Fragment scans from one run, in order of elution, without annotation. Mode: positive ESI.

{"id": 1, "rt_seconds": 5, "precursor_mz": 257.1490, "productMz": [89.033, 98.973, 102.089, 131.078, 154.928, 164.075, 173.122, 215.131, 240.122], "abundance": [127, 190, 50, 351, 51, 65, 1000, 197, 61]}

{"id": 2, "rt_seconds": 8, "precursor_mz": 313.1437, "productMz": [91.052, 149.018, 205.079, 239.062], "abundance": [883, 1000, 347, 58]}

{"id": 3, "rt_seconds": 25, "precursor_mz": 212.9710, "productMz": [112.896, 114.893, 212.972], "abundance": [181, 1000, 636]}

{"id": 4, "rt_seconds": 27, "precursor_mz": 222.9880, "productMz": [84.992, 121.027, 124.922, 134.023, 138.939, 140.937, 149.025, 149.129, 159.118, 177.060, 195.116, 204.973, 222.988], "abundance": [6, 19, 16, 15, 22, 37, 112, 5, 5, 26, 34, 31, 1000]}

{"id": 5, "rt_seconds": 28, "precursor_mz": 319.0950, "productMz": [94.930, 122.923, 136.940, 138.938, 218.942, 220.903, 220.943, 234.917, 236.917, 237.092, 274.910], "abundance": [73, 75, 870, 1000, 294, 146, 557, 197, 303, 47, 121]}

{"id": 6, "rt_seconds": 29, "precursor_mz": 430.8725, "productMz": [136.940, 234.916, 332.895, 333.068, 371.116, 430.874], "abundance": [684, 983, 1000, 40, 46, 261]}

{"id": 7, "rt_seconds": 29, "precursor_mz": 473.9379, "productMz": [59.065, 88.113, 136.944, 151.949, 195.975, 234.920, 277.978, 278.063, 292.867, 293.946, 294.108, 309.903, 331.038, 375.955, 376.141, 400.045, 414.022, 473.932], "abundance": [104, 497, 110, 87, 1000, 108, 88, 88, 91, 151, 81, 83, 193, 473, 91, 94, 144, 481]}

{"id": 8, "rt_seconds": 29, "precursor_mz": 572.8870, "productMz": [114.893, 136.941, 176.874, 292.875, 294.873, 294.929, 295.012, 316.920, 332.933, 376.937, 392.906, 474.899, 474.981, 475.080, 490.886, 512.927, 528.899, 572.895], "abundance": [54, 111, 80, 63, 178, 364, 75, 59, 61, 281, 1000, 281, 73, 109, 104, 121, 69, 725]}

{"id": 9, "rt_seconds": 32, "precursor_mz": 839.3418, "productMz": [425.135, 453.166, 839.339], "abundance": [435, 1000, 165]}

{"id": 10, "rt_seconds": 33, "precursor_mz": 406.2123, "productMz": [105.071, 106.075, 121.065, 122.070, 268.124, 269.129, 389.186, 406.214], "abundance": [150, 76, 97, 61, 45, 78, 1000, 450]}

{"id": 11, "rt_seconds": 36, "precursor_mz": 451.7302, "productMz": [73.068, 103.062, 119.083, 134.069, 135.072, 145.124, 220.155, 280.129, 298.128, 319.888, 391.027, 395.090, 398.321, 416.329, 433.340, 434.243, 434.336, 435.342], "abundance": [547, 101, 145, 423, 77, 510, 197, 167, 287, 297, 131, 132, 199, 1000, 208, 208, 745, 139]}

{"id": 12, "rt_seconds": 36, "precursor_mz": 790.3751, "productMz": [105.071, 121.066, 267.123, 376.336, 376.356, 387.180, 404.207, 415.205, 432.236, 453.169, 454.170, 455.167, 605.550, 790.385], "abundance": [51, 41, 64, 43, 171, 1000, 668, 73, 86, 248, 158, 44, 142, 603]}

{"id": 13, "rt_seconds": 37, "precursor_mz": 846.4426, "productMz": [119.086, 281.139, 415.212, 432.238, 846.442], "abundance": [118, 85, 1000, 523, 236]}

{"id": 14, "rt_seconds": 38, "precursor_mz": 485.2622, "productMz": [71.062, 283.167, 425.135, 450.324, 468.343, 468.370, 485.264], "abundance": [372, 22, 22, 21, 61, 16, 1000]}

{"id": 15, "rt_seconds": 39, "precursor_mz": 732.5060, "productMz": [318.301, 453.167, 454.172, 732.508], "abundance": [1000, 81, 122, 131]}

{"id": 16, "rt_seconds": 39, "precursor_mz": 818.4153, "productMz": [119.086, 281.141, 387.184, 404.208, 415.212, 432.238, 818.420], "abundance": [103, 45, 279, 121, 1000, 537, 458]}

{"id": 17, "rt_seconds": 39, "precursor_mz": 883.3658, "productMz": [453.167, 469.161, 883.365], "abundance": [1000, 259, 299]}

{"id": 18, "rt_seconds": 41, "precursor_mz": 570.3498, "productMz": [110.072, 156.076, 156.114, 156.149, 453.162, 453.181, 570.355], "abundance": [47, 415, 51, 1000, 119, 70, 537]}

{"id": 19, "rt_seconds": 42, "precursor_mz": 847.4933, "productMz": [119.086, 281.138, 415.212, 416.216, 432.238, 433.243], "abundance": [141, 80, 1000, 969, 503, 502]}

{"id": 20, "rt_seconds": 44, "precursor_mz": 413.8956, "productMz": [88.114, 119.084, 133.060, 133.068, 134.070, 195.129, 261.112, 263.135, 265.106, 267.127, 279.125, 285.127, 341.178, 396.308, 397.188, 397.199, 397.222, 397.258], "abundance": [718, 1000, 194, 349, 292, 211, 543, 327, 246, 495, 759, 256, 186, 201, 335, 201, 637, 704]}

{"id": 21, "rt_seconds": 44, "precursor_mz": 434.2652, "productMz": [119.086, 120.089, 121.093, 135.081, 136.084, 282.142, 283.145, 416.215, 417.218], "abundance": [368, 237, 61, 145, 100, 54, 68, 47, 1000]}

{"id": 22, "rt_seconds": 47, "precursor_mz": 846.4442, "productMz": [119.086, 281.138, 415.212, 432.239, 846.444], "abundance": [88, 63, 1000, 316, 179]}

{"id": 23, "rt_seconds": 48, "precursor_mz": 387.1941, "productMz": [83.050, 175.016, 227.046, 231.078, 258.061, 275.068, 313.120, 314.125, 331.132, 370.187, 387.196], "abundance": [39, 255, 35, 46, 31, 87, 142, 404, 729, 650, 1000]}

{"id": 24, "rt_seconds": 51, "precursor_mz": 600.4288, "productMz": [101.061, 119.087, 133.085, 177.113, 186.222, 230.249, 231.250, 232.250, 281.138, 371.228, 415.211, 415.260, 453.143, 453.171, 540.137, 565.428, 583.413, 583.443], "abundance": [95, 313, 93, 156, 1000, 781, 523, 127, 102, 437, 789, 101, 90, 177, 99, 107, 274, 153]}

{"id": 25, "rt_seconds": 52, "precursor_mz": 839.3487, "productMz": [423.156, 424.160, 425.147, 425.282, 437.191, 453.167, 454.173, 455.168], "abundance": [77, 142, 831, 56, 47, 1000, 177, 325]}

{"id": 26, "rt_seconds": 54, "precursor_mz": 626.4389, "productMz": [230.248, 566.171, 626.446], "abundance": [1000, 43, 779]}

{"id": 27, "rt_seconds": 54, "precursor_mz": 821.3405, "productMz": [407.143, 407.183, 423.157, 437.193, 453.170], "abundance": [135, 542, 65, 816, 1000]}

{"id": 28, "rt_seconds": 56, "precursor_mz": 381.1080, "productMz": [59.063, 102.128, 103.130, 152.105, 157.108, 171.062, 185.095, 239.132, 251.052, 260.961, 280.163, 299.167, 321.132, 321.190, 321.228, 363.259, 364.166, 381.111], "abundance": [8, 71, 23, 9, 7, 9, 22, 60, 11, 12, 8, 8, 29, 6, 18, 14, 7, 1000]}

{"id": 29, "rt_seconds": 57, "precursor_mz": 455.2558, "productMz": [59.063, 455.254], "abundance": [182, 1000]}

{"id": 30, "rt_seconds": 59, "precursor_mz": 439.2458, "productMz": [111.043, 119.085, 133.066, 256.964, 261.111, 274.267, 305.161, 335.966, 338.208, 357.160, 379.176, 392.303, 404.263, 422.344], "abundance": [67, 1000, 152, 41, 780, 42, 67, 47, 47, 120, 74, 50, 51, 109]}

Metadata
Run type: pooled QC
Method: positive mode QTOF
Data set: Metabolomics Workbench ST000680 - GNPS - Functional genomics study on Non Alcoholic fatty liver disease (NAFLD) - part III
MassIVE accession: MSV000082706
